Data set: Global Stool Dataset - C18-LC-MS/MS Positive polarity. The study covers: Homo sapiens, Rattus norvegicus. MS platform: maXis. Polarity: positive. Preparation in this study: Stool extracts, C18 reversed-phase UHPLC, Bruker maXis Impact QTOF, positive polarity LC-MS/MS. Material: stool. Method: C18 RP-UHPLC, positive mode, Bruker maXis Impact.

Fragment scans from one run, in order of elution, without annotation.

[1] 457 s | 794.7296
strong (>30%): 203.1022 120.0813 290.1351
medium (5-30%): 136.0748 185.1642 185.0888 229.1142 357.1746 376.1833 428.2111 213.1601 308.1267 157.0982 102.0558 456.2430 288.1293 439.1644 686.3522

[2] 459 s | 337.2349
strong (>30%): 337.2329
medium (5-30%): 206.1466 149.1328 117.0726 150.0994 182.0005 260.1021 233.0750 96.8723 185.1326 187.0877 197.1318 172.0860 218.9304 220.0286 139.0264 210.1067 159.0721

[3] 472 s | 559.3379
strong (>30%): 559.3331 166.0859 337.2419 319.2373 141.0175 161.1308 119.0847 147.1133 320.2448 263.1740 227.1379 503.3263 338.2558
medium (5-30%): 209.1326 248.1249 135.1185 321.2578 339.2585

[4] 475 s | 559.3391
strong (>30%): 559.3390
medium (5-30%): 337.2397 217.1941 166.0832 130.0489 235.2056 429.2271 177.1659 175.1492 223.1980 133.0988 305.0228 151.1484 212.0560 107.0863 227.1801 253.2094 338.2585

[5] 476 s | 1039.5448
strong (>30%): 423.3610 424.3638 217.1948
medium (5-30%): 145.0492 581.3771 127.0374 405.3517 567.4078 129.0511 441.3693 599.3944 175.1470 159.0315 425.3714 241.1923 177.1633 204.1835 257.2308

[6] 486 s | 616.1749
strong (>30%): 616.1776 557.1616 162.0558 513.2184
medium (5-30%): 187.1449 368.3470 175.1483 201.1623 558.1663 230.0383 395.2268 493.1974 188.1115 343.2304 403.1421 414.2424 415.2811 313.1380

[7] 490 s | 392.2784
strong (>30%): 355.2614 144.0990 392.2821 133.1011 357.2806 213.1596 356.2716 160.1167 107.0861 333.2052 149.1334 105.0709 145.0974 135.0776 275.1938 131.0842 203.1396 147.0797

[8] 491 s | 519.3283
strong (>30%): 517.3889 519.3283 449.2539 431.2435 450.2573 487.3828 517.3155 432.2446
medium (5-30%): 467.2700 413.2415 249.1813 233.1601 311.2311 503.3484 166.9773 259.1477 78.9429 173.0967

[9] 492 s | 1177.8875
strong (>30%): 357.2833 358.2838 375.2901
medium (5-30%): 339.2678 359.2852 376.2926 785.5932 393.3000 357.8999
weak (<5%): 786.5959 340.2710

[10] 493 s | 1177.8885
strong (>30%): 357.2831 358.2837 375.2903
medium (5-30%): 339.2679 359.2851 376.2929 785.5928 357.9006 393.3004
weak (<5%): 786.5951 243.2100 340.2712 195.1375

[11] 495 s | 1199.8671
strong (>30%): 415.2823
medium (5-30%): 416.2854 433.2918 357.2779
weak (<5%): 434.2943 417.2874 807.5715

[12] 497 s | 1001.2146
strong (>30%): 357.2782 415.2813
medium (5-30%): 358.2814 449.2569 805.5276 433.2894 416.2851 806.5309 787.5195 823.5355 841.5561 359.2841
weak (<5%): 842.5504 807.5403 450.2613 431.2478 339.2702

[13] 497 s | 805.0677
strong (>30%): 415.2809 357.2781
medium (5-30%): 449.2567 416.2847 433.2917 355.2625 358.2812 431.2474 450.2571 373.2721 356.2650
weak (<5%): 434.2918 787.5111 432.2528 467.2670

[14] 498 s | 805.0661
strong (>30%): 415.2809 357.2773
medium (5-30%): 449.2561 358.2812 433.2908 416.2845 355.2619 431.2466 356.2673 450.2632 434.2953 467.2682
weak (<5%): 275.1978 451.2576 374.2773 181.1223 163.1449 432.2505

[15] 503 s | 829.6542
strong (>30%): 383.3293 357.2784 401.3423
medium (5-30%): 384.3326 365.3180 358.2796 437.1944 402.3371 215.1775 201.1624 257.2276 163.1499 357.3334 355.2608 147.1181 161.1356 435.2808 366.3245

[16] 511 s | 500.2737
strong (>30%): 195.0023
medium (5-30%): 306.2780 104.1086 115.0354 119.0841 307.2813 107.0836 249.1598 266.2842 291.2073 196.0053 270.1773 215.1791 243.1830 236.0584 488.3054 196.0811 223.1170

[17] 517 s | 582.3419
strong (>30%): 146.0592 192.0680 174.0554 355.2608
medium (5-30%): 193.0686 447.2383 162.0558 188.0740 245.1536 147.0613 157.0978 99.0422 385.3473 356.2690 257.1485 145.1007 579.4828 484.7761

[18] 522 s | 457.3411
strong (>30%): 282.2826 373.2189 140.0659 129.0906 159.1161 383.2989 175.1493 133.1019 457.3348 297.1191 337.2479 101.1043 200.1437 148.0512 167.0982 283.2810 163.1113 227.1744

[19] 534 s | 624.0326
strong (>30%): 622.0292
medium (5-30%): 540.0036 393.9692 475.9926
weak (<5%): 477.9891 413.9756 558.0172 455.9836

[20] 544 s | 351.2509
strong (>30%): 351.2497
medium (5-30%): 230.1398 109.0992 125.0351 209.1312 165.9745 191.1086 240.1563 175.1136 148.0789 154.9427 163.0188 303.1797 306.1427 122.0810 123.9948 240.8067 242.1163

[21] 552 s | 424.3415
strong (>30%): 424.3422
medium (5-30%): 144.1034 245.2222 263.2360 149.1304 123.1190 161.1304 314.2047 263.0824 290.9734 175.1500 308.0096 206.0268 228.1909 239.0117 109.0639 239.1330 136.9403

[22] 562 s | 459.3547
strong (>30%): 459.3564
medium (5-30%): 267.9471 327.1858 311.0099 344.0666 210.1556 286.9186 122.9037 249.2005 245.1629 145.1030 149.0540 241.1583 202.0545 132.0910 299.9796 303.0826 178.9962

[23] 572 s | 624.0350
strong (>30%): 622.0290
medium (5-30%): 540.0052 477.9889 558.0156
weak (<5%): 393.9688 475.9943 624.0389 413.9754

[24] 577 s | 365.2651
strong (>30%): 365.2643
medium (5-30%): 149.1299 180.0961 363.2398 279.1039 320.1942 135.0785 235.1674 265.1399 341.2328 362.2378 133.0613 97.0954 175.1450 319.1862 155.0811 262.1017 325.2039

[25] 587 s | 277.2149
strong (>30%): 149.0239
medium (5-30%): 234.1275 249.1450 263.1660 185.0675 178.0957 119.0840 235.1765 129.0655 179.0812 121.0246 178.0479 115.0517 105.0412 184.1142 230.0049 97.9965 108.0552

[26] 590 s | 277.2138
strong (>30%): 149.0224
medium (5-30%): 121.0280 234.1264 150.0247
weak (<5%): 204.0966 173.0467 205.1065 131.0034 128.0580 190.0682 152.9448 173.1252 163.0398 189.1595 199.1517 230.0590 249.1544 86.0287

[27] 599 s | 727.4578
strong (>30%): 727.4564
medium (5-30%): 456.1725 187.1448 360.2432 329.2132 184.0712 304.8154 434.0900 166.0897 173.1358 414.1960 448.3312 511.9975 613.5695 183.0989 373.2384 249.8160 267.1343

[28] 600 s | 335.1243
strong (>30%): 266.2815 299.1396 139.0747 236.0614 324.3981 331.2157 335.1218 222.0354 325.0851 180.0974 287.1396 227.1111 126.0952 230.0834 111.1076 275.1168 119.0854 141.0068

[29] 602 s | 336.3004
strong (>30%): 336.3022
medium (5-30%): 126.0700 124.0491 117.1421 269.0807 153.0188 137.0601 299.1357 332.1230 98.0733 109.1033 163.1721 210.0607 219.2071 222.1422 254.0708 281.1335 153.0901

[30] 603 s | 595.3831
strong (>30%): 595.3812 301.1429
medium (5-30%): 319.2231 315.2142 317.2050 336.1234 429.1430 445.2476 437.3432 135.1262 261.2190 345.2812 378.1896 408.0862 275.1698 442.2537 318.2449 553.1464

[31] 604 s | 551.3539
strong (>30%): 551.3550
medium (5-30%): 549.3720 397.2135 154.1273 245.0978 477.7034 218.1096 273.1818 150.0605 298.1408 186.0859 191.1196 261.1291 311.1994 437.3640 135.0802 187.1422 206.8350

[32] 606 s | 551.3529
strong (>30%): 551.3545
medium (5-30%): 379.9309 133.1027 250.0172 253.1574 143.0702 227.1831 202.0546 243.1752 313.1168 536.3201 145.0623 306.7271 397.3639 459.0343 549.0539 277.2134 329.1628

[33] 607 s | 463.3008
strong (>30%): 463.3011
medium (5-30%): 191.1057 291.1597 345.1871 413.2095 199.0958 205.0406 123.1153 286.1851 256.1741 402.2204 433.1958 209.8848 255.2076 285.1772 223.1603 279.0542 305.2458

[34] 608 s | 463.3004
strong (>30%): 463.3017
medium (5-30%): 327.1831 124.0854 155.0084 186.0905 337.1663 341.2310 245.2313 445.3477 210.1354 337.2646 170.0062 191.0287 268.8914 360.1826 416.2914 461.3222 249.2036

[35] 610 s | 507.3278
strong (>30%): 507.3261
medium (5-30%): 252.2660 357.2273 403.8284 347.7374 165.0537 291.1697 365.2401 275.1826 317.1886 421.2143 336.3250 164.1204 238.2193 396.1005 493.0470 109.1011 366.3464

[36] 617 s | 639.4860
strong (>30%): 357.2296 339.2205 375.2416
medium (5-30%): 340.2236 639.4845 358.2330 321.2104 376.2459 322.2159 346.2698 359.2397 293.1781
weak (<5%): 313.2674 323.2567 343.2195 335.1633 319.2222 149.0250

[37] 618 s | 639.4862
strong (>30%): 357.2310 339.2207 321.2091 375.2404
medium (5-30%): 340.2240 639.4857 358.2311 165.0916 376.2436 346.2682 322.2119 339.2662 343.2185 313.2735 363.2581 293.1965 327.2256 319.2303

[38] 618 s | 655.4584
strong (>30%): 355.1923 337.1815
medium (5-30%): 356.1944 338.1852 335.1649 373.2010 655.4536 353.1799 331.2254 358.2035 357.1981 353.2636 299.1123 185.0097 346.2721 339.1831
weak (<5%): 371.1815 126.0194

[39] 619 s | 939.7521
strong (>30%): 639.4870 640.4861 357.2306
medium (5-30%): 375.2391 339.2206 358.2344 641.4923 321.2150 638.4805 165.0948 340.2274
weak (<5%): 345.2387 376.2484 639.2103 648.2869 349.1516 582.8276 640.3000

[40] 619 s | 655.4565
strong (>30%): 355.1935 337.1809 356.1953
medium (5-30%): 338.1842 335.1683 353.1900 373.2036 371.1886 165.0909 170.9978 357.1973 655.4554 346.2676 340.2209 483.3344 213.0387 339.1819 109.1054

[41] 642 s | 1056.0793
strong (>30%): 454.2104 587.3145 791.4465 678.3630 609.3409 403.1977 860.4272 272.1070 792.4473 747.3480 696.3726 496.2573 644.3282 472.2227 567.2970 698.3884 247.1416 322.2124

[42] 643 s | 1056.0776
strong (>30%): 454.2107 272.1048 496.2570 275.1378 385.1913 678.3624 403.1975 791.4460 792.4481 393.2477 679.3681 404.2024 609.3372 860.4433 247.1441 516.2817 322.2097 747.3466

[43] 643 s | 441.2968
strong (>30%): 441.2964 185.1328
medium (5-30%): 227.1766 199.1473 201.1596 246.1954 187.1442 161.1354 149.1320 111.0791 95.0853 139.1136 121.1021 176.1514 133.0994 162.1345 221.1871 216.1804

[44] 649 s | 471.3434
strong (>30%): 471.3414
medium (5-30%): 321.2686 133.1096 192.0659 63.8989 183.9038 270.1349 320.1890 357.2390 389.9692 279.0510 335.1656 408.3632 455.3409 124.0745 181.0257 453.3961 173.0653

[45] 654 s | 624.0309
strong (>30%): 622.0296
medium (5-30%): 540.0048 558.0161 475.9953
weak (<5%): 477.9882 455.9836 393.9705

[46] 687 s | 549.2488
strong (>30%): 549.2493 521.2495
medium (5-30%): 522.2631 504.2418 421.2341 449.2223 546.3918 494.2583 448.2244 420.2312 128.0919 447.2957 381.2456 367.0358 409.1670 144.8112 111.1182 109.0971

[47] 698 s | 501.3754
strong (>30%): 501.3766
medium (5-30%): 305.2428 194.1983 253.2019 362.7910 204.0204 143.0680 217.1960 339.1824 315.3158 166.9851 194.1129 142.9064 170.0947 355.2097 158.9570 479.8131 136.0521

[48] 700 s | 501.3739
strong (>30%): 501.3746
medium (5-30%): 243.1442 259.9740 123.1220 281.1035 352.2970 209.0248 243.9942 393.2499 263.0824 202.1224 237.8056 451.1726 276.1136 311.1012 396.1801 133.1027 103.0541

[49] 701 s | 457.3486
strong (>30%): 457.3481
medium (5-30%): 353.1734 321.1628 334.0858 337.1801 147.1142 373.4153 159.1223 193.1225 191.0179 354.1873 233.1237 335.1796 355.1920 135.0222 287.1310 272.2036 339.2337

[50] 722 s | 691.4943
strong (>30%): 691.4977
medium (5-30%): 269.1168 309.0189 381.1060 183.0750 374.2726 437.3726 285.1374 580.6131 301.0759 447.1709 375.1384 379.7687 199.0569 467.7078 471.2826 677.4201 238.8488

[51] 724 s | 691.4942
strong (>30%): 691.4960
medium (5-30%): 384.1624 229.0808 251.1975 335.1733 351.2667 157.0905 689.5073 355.2473 485.3632 517.9977 523.2134 390.1935 517.3510 195.0024 228.9124 490.8834 522.5179

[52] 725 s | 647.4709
strong (>30%): 647.4728
medium (5-30%): 351.2515 645.4594 91.0636 328.2351 327.1753 329.2101 296.1265 331.2544 327.2113 140.0644 235.1250 342.1781 123.0780 162.0214 184.0740 329.2468 541.3359

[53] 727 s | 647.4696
strong (>30%): 647.4699
medium (5-30%): 267.8659 358.2127 432.2037 153.0409 166.0872 450.1219 334.0675 289.1685 282.2778 327.2302 499.3260 328.2294 332.2462 389.2003 181.0471 276.8340 343.8972

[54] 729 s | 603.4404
strong (>30%): 603.4409
medium (5-30%): 321.2341 600.3870 206.0639 179.9683 161.1245 157.0679 338.1930 459.2390 209.0766 183.0453 221.1390 339.2795 135.1170 205.0852 335.2167 159.1148 277.0657

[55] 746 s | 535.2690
strong (>30%): 535.2690
medium (5-30%): 507.2720 447.2184 508.2766 533.3401 435.2520 462.2430
weak (<5%): 413.0929 461.2314 433.1997 434.2423 207.1124 520.2553 533.3887 363.1723 506.2304 435.2007 312.1608

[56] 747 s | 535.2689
strong (>30%): 535.2698
medium (5-30%): 507.2730 508.2730 447.2184 435.2506
weak (<5%): 434.2425 461.2335 332.9931 463.2758 312.1534 520.2599 377.0716 508.3336 433.2003 419.1890 533.4083 287.1176 321.0169

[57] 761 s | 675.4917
strong (>30%): 675.4984
medium (5-30%): 673.4935 673.4557 321.2385 314.1129 293.2120 193.1141 333.9075 507.3619 303.1519 331.2034 184.9000 673.4764 130.0656 286.9456 347.2078 146.0912 353.2564

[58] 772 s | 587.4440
strong (>30%): 587.4454
medium (5-30%): 301.1407 433.0302 299.1362 351.2530 420.8734 585.4203 237.0030 482.2757 211.1510 426.1831 204.0968 157.1301 318.1064 128.0603 378.7849 418.3286 180.1149

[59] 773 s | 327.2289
strong (>30%): 327.2279
medium (5-30%): 215.8895 165.1101 233.8964 325.2227 210.8842 230.8781 240.8732 196.8724 140.9880 128.9617 150.9774 208.1034 230.1498 261.8880 229.1077 47.0087 217.1518

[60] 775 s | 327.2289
strong (>30%): 327.2308
medium (5-30%): 192.8768 215.8896 243.8814 126.9696 143.0869 210.8813 233.9020 131.0855 137.1322 150.1384 97.0720 65.0705 297.1326 124.0918 245.8826 153.1270 178.1516
